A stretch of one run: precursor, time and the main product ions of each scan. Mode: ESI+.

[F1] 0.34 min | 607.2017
strong (>30%): 265.0851 119.0160 136.0428
medium (5-30%): 266.0882 248.0594 130.0494 202.0536
weak (<5%): 267.0837 137.0446 120.0192 138.0389 121.0127 249.0624

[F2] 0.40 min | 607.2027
strong (>30%): 265.0858 119.0161 136.0429
medium (5-30%): 266.0886 130.0500 248.0579 202.0525 267.0827
weak (<5%): 120.0187 121.0109 137.0450 84.0445 138.0359 247.0751 203.0602

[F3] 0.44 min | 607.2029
strong (>30%): 265.0856 119.0170 136.0420
medium (5-30%): 266.0856 202.0547 130.0482 248.0619
weak (<5%): 137.0475

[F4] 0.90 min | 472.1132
strong (>30%): 139.0389 291.0867 123.0444
medium (5-30%): 165.0545 147.0429 140.0417 237.0269 207.0662 169.0508 273.0695 285.0253 292.0889 219.0150 201.0072 323.0686
weak (<5%): 365.0563 357.0552 151.0415 267.0165 249.0770 161.0174 347.0403

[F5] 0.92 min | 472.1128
strong (>30%): 139.0390 291.0862
medium (5-30%): 123.0434 165.0545 237.0283 147.0431 292.0898 140.0416 207.0626 365.0493 219.0175 357.0505
weak (<5%): 273.0761 151.0383 347.0469 169.0492 201.0078 249.0766 255.0495 181.0508 267.0270 323.0759

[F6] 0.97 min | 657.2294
strong (>30%): 188.0698 205.0966
medium (5-30%): 189.0735 146.0599
weak (<5%): 291.0864 159.0933 190.0737 139.0415 622.0247 206.0961 207.1047 160.0768

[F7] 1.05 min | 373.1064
strong (>30%): 238.0711 192.0661 220.0627
medium (5-30%): 256.0798 164.0705 126.0551 119.0165 239.0730 373.1054 130.0492 152.0698 193.0674 210.0732 202.0533 257.0855
weak (<5%): 221.0626 194.0758 325.1069 147.0451

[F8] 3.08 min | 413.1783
strong (>30%): 413.1796
medium (5-30%): 411.1635 203.0521
weak (<5%): 219.0251

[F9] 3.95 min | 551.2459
strong (>30%): 551.2450 303.0529
medium (5-30%): 389.1976 304.0516

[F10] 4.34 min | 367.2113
strong (>30%): 367.2081
medium (5-30%): 203.0513 305.2172 365.1093

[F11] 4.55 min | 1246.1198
strong (>30%): 423.3628 441.3736 424.3667
medium (5-30%): 163.0603 295.1022 599.3958 405.3526 442.3767 133.0496 145.0502 141.0193 259.0811 617.4055 339.0920 581.3843 147.0651 600.3965 217.1949 159.0289 309.1177 321.0832
weak (<5%): 203.1798

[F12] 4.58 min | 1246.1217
strong (>30%): 423.3628 441.3730
medium (5-30%): 424.3653 405.3525 163.0603 599.3912 295.1005 442.3781 339.0932 133.0508 617.3959 145.0490 141.0191 147.0667 217.1962 581.3855 259.0785 159.0296 277.0892
weak (<5%): 635.4213 965.5002 223.0615

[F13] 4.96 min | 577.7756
strong (>30%): 481.0887 566.2678 566.7715
medium (5-30%): 425.0976 279.0408 335.0306 482.0899 280.0627 541.1096 499.0988 523.1027 201.1603 346.0905 365.0733 423.3702 107.0871 567.7704 121.1002 217.1939 161.1340 567.2677 559.1213

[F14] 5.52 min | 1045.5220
strong (>30%): 423.3630 424.3680
medium (5-30%): 405.3544 141.0188 163.0584 406.3581 145.0471 581.3810 599.4021 203.1786 189.1649 1011.4537 1009.4412 582.3861 321.0795 509.3556 600.4012 177.0436 149.1295 205.1568 115.0380 201.1672

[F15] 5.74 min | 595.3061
strong (>30%): 279.0539 497.0834 499.2372 441.0935 423.0772
medium (5-30%): 499.7367 191.0382 508.7491 498.0903 557.1018 424.0847 252.0390 500.2445 381.0719 293.0201 280.0578 135.1187 270.0485 501.2335 508.2400 481.0801 423.0278

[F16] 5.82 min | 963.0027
strong (>30%): 423.3639 441.3728 163.0601 507.1353 442.3774
medium (5-30%): 129.0540 424.3676 203.1790 500.2482 141.0163 159.0304 405.3528 145.0518 219.1752 443.3817 233.1904 147.0619 217.1974 425.3639 599.3871 491.2414 207.1783

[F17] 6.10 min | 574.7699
strong (>30%): 481.0876 563.2599 279.0402 563.7632
medium (5-30%): 425.0955 127.0390 482.0895 564.2593 261.0298 335.0331 541.1106 161.1317 175.1469 499.0975 426.1018 203.1800 407.0864 280.0392 109.1007 217.1963 554.2610 145.0508

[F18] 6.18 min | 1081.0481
strong (>30%): 423.3619 145.0495 407.3668 163.0594
medium (5-30%): 424.3658 405.3526 127.0396 567.4030 408.3699 217.1936 203.1813 599.4000 141.0181 568.4075 441.3786 177.0398 425.3767 189.1650 321.0805 549.3883 191.1770
weak (<5%): 339.0940

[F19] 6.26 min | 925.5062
strong (>30%): 423.3631 424.3664
medium (5-30%): 145.0497 405.3530 141.0186 127.0389 163.0600 217.1955 406.3552 567.4053 599.3951 203.1791 159.0291 365.3210 425.3712 201.1648
weak (<5%): 189.1643 177.1631 441.3730 205.1591 568.4105 191.1794

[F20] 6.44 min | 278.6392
strong (>30%): 184.0734 124.9998 240.0988
medium (5-30%): 216.9806 166.0625 136.9287 198.9663 154.9449 104.1077 128.9869 172.9555 190.9630 112.9938 131.0012 86.0976 180.9556 149.0090 192.9539 146.9970 217.9854 139.0319 98.9847

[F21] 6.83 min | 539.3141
strong (>30%): 483.2489 104.1075
medium (5-30%): 337.2743 484.2524 146.9816 502.3303 473.1962 539.3159 184.0728 337.2054
weak (<5%): 509.7769 86.0970 240.0990 338.2760 502.2607 503.3299 510.2800 474.2012 439.2224 105.1096 212.0517 443.2594

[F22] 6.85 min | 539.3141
strong (>30%): 483.2490 104.1076
medium (5-30%): 337.2753 146.9804 484.2548 502.3287 473.1996 337.2063 539.3152
weak (<5%): 184.0727 509.7720 338.2826 212.0522 86.0978 164.9922 439.2135 503.3252 510.2757 443.2534 485.2603 296.9462 537.2935

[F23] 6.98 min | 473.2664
strong (>30%): 433.2321 313.2744
medium (5-30%): 449.1966 467.2094 308.9454 434.2371 120.9653 415.2202 195.0025 314.2738 228.9788 326.9565 468.2122 364.9732 353.2674 246.9884 450.1995 270.9279 172.9527 290.9377
weak (<5%): 145.9964 431.1905

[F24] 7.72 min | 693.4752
strong (>30%): 693.4768
medium (5-30%): 346.2707
weak (<5%): 184.0757

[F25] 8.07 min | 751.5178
strong (>30%): 751.5216
medium (5-30%): 577.5176 578.5217 247.2094
weak (<5%): 313.2790 579.5358

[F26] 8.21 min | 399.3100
strong (>30%): 399.3085 119.0170
medium (5-30%): 175.0167 231.0774 136.0437
weak (<5%): 120.0207 121.0112 90.0378 109.1008 95.0868 133.1030 350.2694

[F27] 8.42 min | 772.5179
strong (>30%): 338.2703
medium (5-30%): 631.4949 339.2741 337.2749 632.4997 277.2177 320.2584 184.0753 351.2512 195.0028 613.4823 772.5159 135.1156
weak (<5%): 614.4877 321.2626 603.5407 259.2082 306.2769 611.4751 121.1019 173.1248 340.2701

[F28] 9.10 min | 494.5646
strong (>30%): 494.5673
medium (5-30%): 184.0744

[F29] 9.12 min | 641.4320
strong (>30%): 641.4349
medium (5-30%): 303.1427

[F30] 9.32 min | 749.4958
strong (>30%): 184.0743
medium (5-30%): 535.4362 577.5210 615.5053 578.5259 536.4385 616.5042 575.4826 275.2047 579.5351 634.5208 607.4411
weak (<5%): 633.5098 613.4850 595.4755 341.3079 580.5294 576.4669 350.2476

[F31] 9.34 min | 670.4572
strong (>30%): 670.4543
medium (5-30%): 411.3904 667.4105 575.4980

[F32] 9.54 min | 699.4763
strong (>30%): 699.4758
medium (5-30%): 184.0763
weak (<5%): 601.5160 337.2738 262.2571 575.4990

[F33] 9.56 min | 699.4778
strong (>30%): 699.4796
medium (5-30%): 184.0743 603.5407
weak (<5%): 599.5150

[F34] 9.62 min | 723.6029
strong (>30%): 723.6022
medium (5-30%): 184.0738 551.5123
weak (<5%): 552.5161

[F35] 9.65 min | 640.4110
strong (>30%): 640.4092
medium (5-30%): 599.4335 617.4060 617.9089 600.4370 638.3937

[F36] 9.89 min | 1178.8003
strong (>30%): 184.0742 800.5236 778.5399
medium (5-30%): 801.5267 741.4491 779.5436 617.4544 802.5307 742.4521 146.9823 780.5494
weak (<5%): 618.4571 185.0775 595.4738 743.4562 86.0972 186.0764 619.4624 803.5307 596.4822

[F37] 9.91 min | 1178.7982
strong (>30%): 184.0738 800.5233 778.5404
medium (5-30%): 801.5244 779.5453 741.4500 617.4557 146.9827 802.5281 742.4514 185.0775 780.5415 618.4586
weak (<5%): 595.4758 743.4557 86.0972 198.0898 619.4626 792.5518 803.5267 596.4811 500.3214

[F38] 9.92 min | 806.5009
strong (>30%): 500.3161
medium (5-30%): 184.0731 501.3177 595.4755 146.9825 619.4601 803.5305 802.5248 518.2186 596.4758 743.4540 744.4578 441.2412 502.3214 363.9868 520.2144 597.4781 620.4678
weak (<5%): 618.4509 556.2301 519.2247 558.2362

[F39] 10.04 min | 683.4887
strong (>30%): 683.4882
medium (5-30%): 349.2361 405.2603 545.4543
weak (<5%): 350.2393 546.4581 406.2564 335.2560 184.0744 680.4623

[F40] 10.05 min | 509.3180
strong (>30%): 509.3225 507.3349

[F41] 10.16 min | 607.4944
strong (>30%): 184.0735
medium (5-30%): 104.1073 313.2735 185.0776 590.4569 607.4954 425.4025
weak (<5%): 259.2002 282.3196 95.0863 258.1124 351.2551 121.0996 605.4255

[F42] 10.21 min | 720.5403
strong (>30%): 720.5410
medium (5-30%): 304.2621 718.8203 537.5125
weak (<5%): 305.2702 164.0079 578.5307 577.5247 576.5123 540.4622 623.4857 283.2919

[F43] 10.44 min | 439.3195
strong (>30%): 173.0213
medium (5-30%): 439.3196 174.0259 191.0342
weak (<5%): 192.0341

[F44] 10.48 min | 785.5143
strong (>30%): 785.5124
medium (5-30%): 184.0735
weak (<5%): 597.4846 185.0761 762.5226 782.5521 763.0089 782.4611 533.3226 783.5548 591.3655 764.0175 783.5967 649.4097 359.2053

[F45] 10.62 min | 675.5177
strong (>30%): 675.5197
medium (5-30%): 335.2227 673.5091 184.0721 391.2442

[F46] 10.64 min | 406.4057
strong (>30%): 406.4084
medium (5-30%): 320.3342 154.1228 321.3381

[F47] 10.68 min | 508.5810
strong (>30%): 508.5839
weak (<5%): 492.5631

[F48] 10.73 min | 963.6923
strong (>30%): 963.6913
medium (5-30%): 961.6746 335.2204
weak (<5%): 651.4682 652.4599 685.4623 667.4515 960.6592 336.2295 649.4497

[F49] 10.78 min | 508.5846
strong (>30%): 508.5834
weak (<5%): 492.5470

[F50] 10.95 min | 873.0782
strong (>30%): 873.0801
weak (<5%): 184.0743 475.2954 533.3370 87.0448 649.4058 417.2397 707.4520 849.5595 203.1294 418.2596 823.5404 765.5096 591.3447

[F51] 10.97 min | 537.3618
strong (>30%): 262.2534 282.2815
medium (5-30%): 535.3253 280.2656 263.2581 283.2812 518.4942 250.2522 363.1756 281.2961
weak (<5%): 264.2640 381.8057 426.7957 281.2664 363.7908 318.7982 299.3110 307.1155 119.0876 336.7963 471.7934 519.5013

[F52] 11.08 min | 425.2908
strong (>30%): 124.0756 112.0730
medium (5-30%): 138.0903

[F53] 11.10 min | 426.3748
strong (>30%): 426.3736
medium (5-30%): 124.0764 112.0777 165.0879 83.0854
weak (<5%): 138.0894

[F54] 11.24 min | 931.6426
strong (>30%): 931.6392
weak (<5%): 157.1236 737.5046 823.5364 117.0915 928.6528 417.2546 795.5407 533.3220

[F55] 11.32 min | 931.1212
strong (>30%): 931.1213
medium (5-30%): 928.6721
weak (<5%): 927.6750 765.5065 203.1290 649.4192 601.5375 823.5333 417.2433 591.3682 475.2902 929.1591 928.1321 708.4486

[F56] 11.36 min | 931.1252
strong (>30%): 931.1252
medium (5-30%): 927.6672
weak (<5%): 765.4807 766.5104

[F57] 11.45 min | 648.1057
strong (>30%): 648.1064
weak (<5%): 467.3081 447.2931 389.2489 505.3342 525.3400 117.0904 313.2003

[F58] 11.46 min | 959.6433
strong (>30%): 959.6396
weak (<5%): 591.3665 707.4523 823.5463 957.6580 533.3304 649.4087 957.1738 417.2440 200.1187 765.4884 157.1250 117.0873 99.0808 505.3388 563.3718

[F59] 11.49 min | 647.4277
strong (>30%): 647.4219
medium (5-30%): 380.2404 115.9635 409.7676 632.0920 496.3254 447.2937

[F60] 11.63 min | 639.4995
strong (>30%): 639.4989

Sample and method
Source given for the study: food metagenome
Mass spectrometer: maXis
Preparation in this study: Standard ethanol extraction; C18 reversed-phase UHPLC; Bruker maXis Impact QTOF, positive polarity LC-MS/MS.
Sample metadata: material: cranberry bean; extract: ethanol; method: C18 RP-UHPLC, positive mode, maXis Impact
Data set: GFOP - Food - Plate11 grain nut
Keywords: Global FoodOmics, GFOP, food, grain, nut, metabolome
Repository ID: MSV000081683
